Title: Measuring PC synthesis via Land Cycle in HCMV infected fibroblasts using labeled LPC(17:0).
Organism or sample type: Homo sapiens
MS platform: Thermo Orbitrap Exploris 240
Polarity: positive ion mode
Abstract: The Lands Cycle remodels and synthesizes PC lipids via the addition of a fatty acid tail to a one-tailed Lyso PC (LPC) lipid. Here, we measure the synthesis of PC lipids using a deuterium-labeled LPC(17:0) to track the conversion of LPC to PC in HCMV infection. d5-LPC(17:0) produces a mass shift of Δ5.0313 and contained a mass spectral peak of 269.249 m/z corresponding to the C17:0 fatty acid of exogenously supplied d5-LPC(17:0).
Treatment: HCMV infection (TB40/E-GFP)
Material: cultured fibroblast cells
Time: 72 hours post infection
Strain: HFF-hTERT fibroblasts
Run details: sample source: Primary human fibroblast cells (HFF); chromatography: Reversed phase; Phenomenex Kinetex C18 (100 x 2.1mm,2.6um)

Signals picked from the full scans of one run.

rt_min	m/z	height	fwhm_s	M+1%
6.08	830.503	1.3e5	6	-
6.08	419.243	1.2e5	7	-
6.09	1392.797	4.3e5	4	64
6.09	1370.814	3.9e5	4	85
6.09	254.248	3.4e5	5	-
6.09	411.431	3.1e5	4	-
6.09	621.629	2.8e5	5	44
6.09	707.893	2.8e5	3	-
6.09	768.625	1.9e5	4	-
6.09	760.549	1.9e5	11	65
6.09	699.256	1.7e5	8	-
6.09	369.384	1.6e5	6	-
6.09	523.299	1.2e5	6	-
6.09	616.463	1.1e5	7	-
6.09	437.446	1.1e5	5	-
6.10	878.780	4.6e5	6	50
6.10	911.751	2.2e5	6	-
6.10	912.754	2.1e5	5	-
6.10	382.379	1.8e5	6	-
6.10	718.884	1.7e5	4	-
6.10	900.762	1.6e5	4	-
6.10	290.284	1.4e5	4	-
6.10	746.533	1.0e5	27	-
6.10	708.395	9.0e4	3	-
6.12	776.579	4.8e5	6	49
6.12	781.611	1.7e5	12	-
6.12	834.239	1.0e5	30	-
6.13	425.339	2.0e5	4	-
6.13	385.347	1.5e5	4	-
6.13	786.564	1.0e5	20	59
6.13	674.505	9.8e4	6	-
6.14	628.551	1.0e6	4	44
6.14	600.520	6.9e5	4	42
6.14	817.547	2.9e5	4	54
6.14	752.588	2.7e5	3	41
6.14	931.719	2.6e5	4	-
6.14	579.402	2.4e5	4	-
6.14	420.201	1.6e5	9	-
6.14	585.484	1.6e5	4	-
6.14	541.446	1.5e5	8	-
6.14	381.297	1.2e5	3	-
6.14	427.173	1.0e5	33	-
6.14	484.384	9.2e4	25	-
6.15	1189.717	7.0e5	4	67
6.15	614.535	4.4e5	6	44
6.15	490.410	4.0e5	7	34
6.15	774.564	3.8e5	20	46
6.15	425.363	3.4e5	6	37
6.15	489.313	3.1e5	14	-
6.15	574.504	2.0e5	5	-
6.15	719.570	1.7e5	4	48
6.15	1211.701	1.5e5	4	79
6.15	418.204	1.3e5	9	-
6.15	492.390	1.3e5	7	-
6.15	901.642	1.3e5	3	-
6.15	969.792	1.2e5	3	-
6.15	1022.662	1.2e5	3	-
6.16	764.544	4.8e5	7	61
6.16	747.516	3.9e5	6	46
6.16	791.481	2.5e5	6	62
6.16	776.544	1.5e5	7	69
6.16	781.499	1.0e5	7	-
6.17	769.499	5.6e5	7	59
6.17	838.543	2.4e5	4	55
6.17	774.531	1.3e5	4	50
6.17	821.517	1.1e5	4	-
6.17	769.575	1.0e5	4	-
6.17	812.544	9.8e4	4	-
6.17	865.481	9.7e4	4	-
6.17	399.264	9.1e4	4	-
6.18	381.334	3.4e5	4	23
6.18	285.010	2.2e5	6	-
6.18	843.499	1.9e5	4	66
6.19	371.101	1.1e6	6	26
6.19	355.070	6.5e5	6	28
6.19	484.472	3.4e5	7	33
6.19	359.352	1.7e5	5	-
6.19	561.487	1.7e5	8	55
6.19	268.978	1.4e5	5	-
6.19	729.506	1.1e5	8	49
6.19	1395.817	1.1e5	4	61
6.19	288.922	9.8e4	17	-
6.20	887.693	1.9e5	3	50
6.20	447.335	1.3e5	4	-
6.20	1373.836	1.0e5	3	-
6.20	1389.858	9.5e4	6	119
6.21	934.640	6.4e5	4	65
6.21	708.562	2.5e5	4	41
6.21	1018.734	1.1e5	4	67
6.21	811.622	1.0e5	9	-
6.22	1227.757	8.3e5	4	65
6.22	1249.739	8.2e5	4	70
6.22	1244.784	2.4e5	5	69
6.22	326.342	2.0e5	4	22
6.22	481.473	1.6e5	4	-
6.22	711.571	1.3e5	4	54
6.23	422.374	9.8e4	4	-
6.24	1169.751	8.0e5	4	68
6.24	1191.733	5.7e5	4	63
6.24	757.499	2.1e5	7	48
6.24	752.545	1.4e5	6	50
6.24	547.520	1.3e5	4	35
6.24	1384.831	1.2e5	5	91
6.24	1213.715	1.1e5	4	81
6.25	839.564	2.8e5	8	-
6.25	273.258	2.7e5	5	22
6.25	779.596	1.8e5	23	-
6.25	531.366	1.6e5	4	-
6.25	850.251	1.6e5	4	83
6.25	735.516	1.3e5	5	45
6.25	826.543	1.3e5	4	-
6.25	1186.778	1.2e5	4	71
6.25	679.599	1.2e5	7	46
6.25	610.504	1.1e5	5	-
6.25	795.626	1.1e5	15	-
6.25	676.491	1.1e5	10	40
6.25	1406.813	1.1e5	4	84
6.26	425.410	2.1e5	4	25
6.26	831.499	1.3e5	4	44
6.26	664.492	9.9e4	8	-
6.26	508.369	9.0e4	14	-
6.27	389.199	2.2e5	4	24
6.27	843.667	2.0e5	4	50
6.27	295.263	1.6e5	5	22
6.27	263.237	1.4e5	4	-
6.27	549.488	1.4e5	8	42
6.27	388.237	1.3e5	4	35
6.27	331.240	1.0e5	4	-
6.28	441.298	4.1e5	16	27
6.28	1040.673	2.7e5	4	59
6.28	817.587	1.2e5	9	82
6.28	865.498	1.0e5	8	-
6.28	812.557	1.0e5	8	63
6.28	817.498	9.8e4	8	-
6.28	736.548	9.8e4	14	-
6.28	496.509	9.5e4	6	-
6.29	352.357	2.7e5	4	25
6.29	507.366	2.7e5	14	-
6.29	795.515	2.4e5	9	52
6.29	1062.655	1.7e5	4	51
6.29	821.532	1.3e5	18	67
6.30	1181.751	4.4e5	4	62
6.30	843.516	3.4e5	8	52
6.30	1203.733	2.7e5	4	63
6.30	341.269	2.2e5	14	-
6.30	509.384	1.3e5	7	-
6.30	549.376	1.0e5	4	-
6.30	717.554	1.0e5	8	42
6.31	502.410	8.4e5	14	30
6.31	520.436	7.8e5	18	34
6.31	838.560	4.8e5	8	-
6.31	790.559	2.9e5	8	54
6.31	664.536	2.6e5	4	44
6.31	506.420	1.7e5	19	-
6.31	492.390	1.2e5	3	-
6.31	803.523	1.2e5	8	49
6.31	628.516	1.1e5	4	-
6.33	778.560	1.0e6	6	51
6.33	761.533	6.6e5	6	48
6.33	399.178	5.0e5	69	-
6.33	805.497	3.3e5	7	54
6.33	800.580	2.2e5	20	51
6.33	788.546	1.9e5	6	59
6.33	743.522	1.8e5	8	69
6.33	750.564	1.7e5	14	-
6.33	783.591	1.6e5	5	63
6.33	340.293	1.4e5	5	-
6.33	814.558	1.2e5	8	46
6.34	783.515	1.1e6	6	52
6.34	575.503	1.1e6	6	47
6.34	835.533	8.0e5	6	54
6.34	876.560	5.1e5	7	64
6.34	325.274	3.8e5	10	24
6.34	879.497	3.8e5	5	67
6.34	721.645	3.4e5	9	50
6.34	881.515	3.3e5	8	66
6.34	857.590	3.0e5	6	43
6.34	862.546	2.1e5	6	56
6.34	580.535	2.0e5	6	33
6.34	873.483	1.9e5	5	49
6.34	826.560	1.6e5	6	55
6.34	862.653	1.4e5	6	44
6.34	494.566	1.3e5	4	32
6.34	893.515	1.3e5	9	64
6.34	903.497	1.1e5	4	59
6.34	889.564	1.1e5	9	-
6.34	500.467	1.1e5	11	40
6.34	584.561	1.1e5	4	43
6.34	936.654	1.1e5	6	76
6.34	947.484	9.9e4	4	-
6.34	831.514	9.4e4	13	69
6.34	881.591	9.1e4	4	67
6.35	618.546	4.5e5	4	51
6.35	1229.774	2.2e5	4	64
6.35	1251.755	2.1e5	4	76
6.35	799.640	1.7e5	4	48
6.35	794.615	9.9e4	12	-
6.36	599.503	1.9e5	7	58
6.37	268.300	2.3e5	15	-
6.37	888.559	2.1e5	10	-
6.37	504.427	9.4e4	9	-
6.38	697.525	3.3e5	7	39
6.38	788.580	2.1e5	19	50
6.38	506.405	1.3e5	13	-
6.38	634.541	9.3e4	11	-
6.39	1241.773	5.6e5	4	64
6.39	1090.668	1.8e5	4	59
6.39	793.611	1.8e5	16	-
6.39	1072.657	1.4e5	4	65
6.39	420.201	1.1e5	5	-
6.39	1114.647	1.0e5	4	54
6.40	766.560	7.3e5	5	50
6.40	1263.755	6.1e5	4	74
6.40	749.532	4.8e5	8	53
6.40	327.289	2.4e5	8	26
6.40	1258.800	1.8e5	4	62
6.40	731.521	1.5e5	8	52
6.40	297.279	1.3e5	6	-
6.40	1041.705	1.2e5	4	-
6.40	608.465	1.2e5	8	40
6.40	418.204	1.1e5	4	-
6.41	771.515	8.8e5	6	48
6.41	1183.767	2.7e5	4	72
6.41	793.497	2.3e5	6	54
6.41	1205.749	2.1e5	4	52
6.41	395.350	2.0e5	4	-
6.41	492.390	1.2e5	5	-
6.41	373.368	1.1e5	4	-
6.42	869.514	2.5e5	5	51
6.42	588.507	1.1e5	6	-
6.42	878.619	1.1e5	4	63
6.43	845.514	7.2e5	6	61
6.43	864.558	3.5e5	5	52
6.43	703.511	1.6e5	9	-
6.43	620.510	1.6e5	4	-
6.43	845.589	1.5e5	6	47
6.43	900.602	9.8e4	4	-
6.43	861.483	9.2e4	6	67
6.44	840.559	8.4e5	6	51
6.44	563.503	7.0e5	6	49
6.44	823.533	4.6e5	6	56
6.44	867.496	2.0e5	6	59
6.44	816.574	1.4e5	11	-
6.44	926.575	1.4e5	5	58
6.44	828.566	1.3e5	11	-
6.44	568.534	1.3e5	7	50
6.44	764.544	1.1e5	5	-
6.44	604.541	9.8e4	4	-
6.44	534.452	9.0e4	14	51
6.45	907.531	6.7e5	5	57
6.45	362.339	2.7e5	4	31
6.45	804.574	2.3e5	7	61
6.45	809.531	2.0e5	6	56
6.45	929.513	1.9e5	4	68
6.45	1226.808	1.3e5	3	80
6.45	400.181	1.3e5	57	-
6.45	907.607	1.2e5	3	43
6.46	902.575	1.1e6	6	57
6.46	702.508	3.3e5	11	-
6.46	885.549	3.3e5	6	55
6.46	625.519	3.3e5	6	57
6.46	441.478	2.5e5	4	35
6.46	572.525	1.6e5	6	50
6.46	433.331	1.4e5	13	29
6.46	1195.765	1.3e5	4	74
6.46	634.481	1.3e5	9	48
6.46	662.513	1.1e5	7	-
6.47	690.507	6.0e5	13	54
6.47	683.538	4.4e5	8	40
6.47	695.539	3.9e5	8	44
6.47	781.611	2.2e5	9	-
6.47	738.564	1.5e5	6	48
6.47	578.499	1.4e5	5	-
6.47	399.383	1.2e5	4	-
6.47	831.604	1.0e5	9	-
6.48	437.360	3.8e5	4	23
6.48	755.594	1.8e5	8	51
6.48	273.091	1.6e5	11	-
6.48	421.365	1.5e5	4	-
6.49	339.289	7.2e5	11	27
6.49	819.513	3.2e5	8	54
6.49	397.368	2.3e5	4	-
6.49	313.274	1.4e5	13	-
6.49	759.514	1.2e5	4	-
6.49	432.405	1.1e5	3	-
6.49	737.532	9.9e4	3	-
6.49	813.497	9.7e4	5	-
6.50	775.548	7.3e5	9	57
6.50	723.540	2.5e5	7	54
6.50	415.378	1.8e5	4	-
6.50	959.750	1.3e5	5	67
6.50	961.499	9.8e4	4	-
6.51	849.549	9.5e5	8	66
6.51	467.493	6.2e5	4	26
6.51	893.512	4.0e5	6	65
6.51	640.588	3.6e5	6	56
6.51	388.355	2.7e5	4	25
6.51	349.347	2.1e5	4	-
6.51	950.669	1.9e5	6	67
6.51	769.611	1.6e5	8	39
6.51	876.669	1.5e5	10	-
6.51	782.615	1.1e5	10	-
6.51	955.485	9.6e4	7	60
6.52	1026.693	7.5e5	4	55
6.52	1048.675	5.1e5	4	70
6.52	871.605	4.8e5	7	53
6.52	594.550	2.7e5	9	43
6.52	887.498	1.6e5	7	63
6.52	488.431	1.5e5	4	-
6.52	734.497	1.1e5	15	-
6.52	642.531	9.7e4	6	-
6.53	1265.771	6.2e5	5	68
6.53	933.548	1.1e5	4	-
6.53	590.598	9.4e4	3	-
6.55	885.647	8.4e5	4	65
6.55	1243.789	6.0e5	4	61
6.55	914.575	5.2e5	5	68
6.55	876.562	3.7e5	7	45
6.55	506.405	2.2e5	5	-
6.55	851.556	2.1e5	8	-
6.55	240.269	1.8e5	5	-
6.55	1260.814	1.7e5	6	95
6.55	711.588	1.6e5	3	-
6.55	844.608	1.5e5	3	-
6.55	843.598	1.4e5	5	-
6.55	699.541	1.3e5	5	-
6.55	637.519	1.3e5	5	54
6.55	928.590	1.2e5	6	54
6.55	427.357	1.2e5	6	-
6.55	804.608	1.1e5	26	-
6.55	393.315	1.1e5	4	-
6.55	899.552	1.0e5	7	-
6.56	884.608	1.2e6	7	50
6.56	895.607	9.3e5	5	54
6.56	445.368	8.0e5	6	29
6.56	917.512	7.1e5	4	57
6.56	900.561	5.4e5	5	55
6.56	802.595	3.4e5	13	-
6.56	480.405	3.3e5	6	46
6.56	610.577	2.9e5	4	37
6.56	618.550	2.8e5	6	51
6.56	985.501	1.9e5	3	39
6.56	911.498	1.8e5	5	66
6.56	924.270	1.8e5	4	85
6.56	492.427	1.5e5	16	-
6.56	371.316	1.4e5	8	-
6.56	734.559	1.4e5	6	-
6.56	979.484	1.3e5	6	-
6.56	564.499	1.2e5	4	-
6.56	590.500	1.2e5	6	-
6.56	963.745	1.1e5	4	59
6.57	613.182	9.1e4	29	-
6.58	1060.675	1.2e6	5	67
6.58	711.538	2.7e5	6	43
6.58	708.541	1.5e5	4	-
6.58	807.512	1.3e5	6	-
6.58	915.725	1.2e5	3	-
6.58	741.552	1.2e5	6	-
6.58	1086.673	1.2e5	4	-
6.58	662.475	1.2e5	6	-
6.58	576.483	1.1e5	3	-
6.58	791.565	9.6e4	8	-
6.59	719.569	1.2e6	6	39
6.59	763.547	5.8e5	4	49
6.59	757.538	2.9e5	9	51
6.59	974.669	2.8e5	6	59
6.59	686.556	1.7e5	4	50
6.59	1255.789	1.6e5	4	93
6.59	1197.782	1.4e5	4	-
6.59	520.421	1.4e5	4	-
6.59	877.672	1.0e5	9	-
6.60	780.575	7.8e5	5	44
6.60	785.530	7.3e5	6	69
6.60	1277.770	2.7e5	4	76
6.60	726.504	2.7e5	14	47
6.60	762.564	2.1e5	13	-
6.60	536.504	1.6e5	5	-
6.60	604.514	1.1e5	4	-
6.60	485.273	9.8e4	9	-
6.60	738.624	9.6e4	4	-
6.61	721.554	1.2e6	11	37
6.61	728.523	9.3e5	9	46
6.61	760.513	2.3e5	14	59
6.61	864.668	1.6e5	7	-
6.61	767.596	1.6e5	4	-
6.61	708.550	1.6e5	15	-
6.61	790.562	1.3e5	8	-
6.61	967.484	1.3e5	4	-
6.61	949.500	1.2e5	4	-
6.61	782.495	1.1e5	14	-
6.61	746.566	1.1e5	9	-
6.61	422.217	1.0e5	10	-
6.61	967.701	1.0e5	2	-
6.61	943.701	1.0e5	4	-
6.61	807.626	9.8e4	8	-
6.62	883.606	1.2e6	4	-
6.62	582.550	7.1e5	6	41
6.62	905.513	5.5e5	5	58
6.62	606.550	5.3e5	4	41
6.62	548.504	5.2e5	4	40
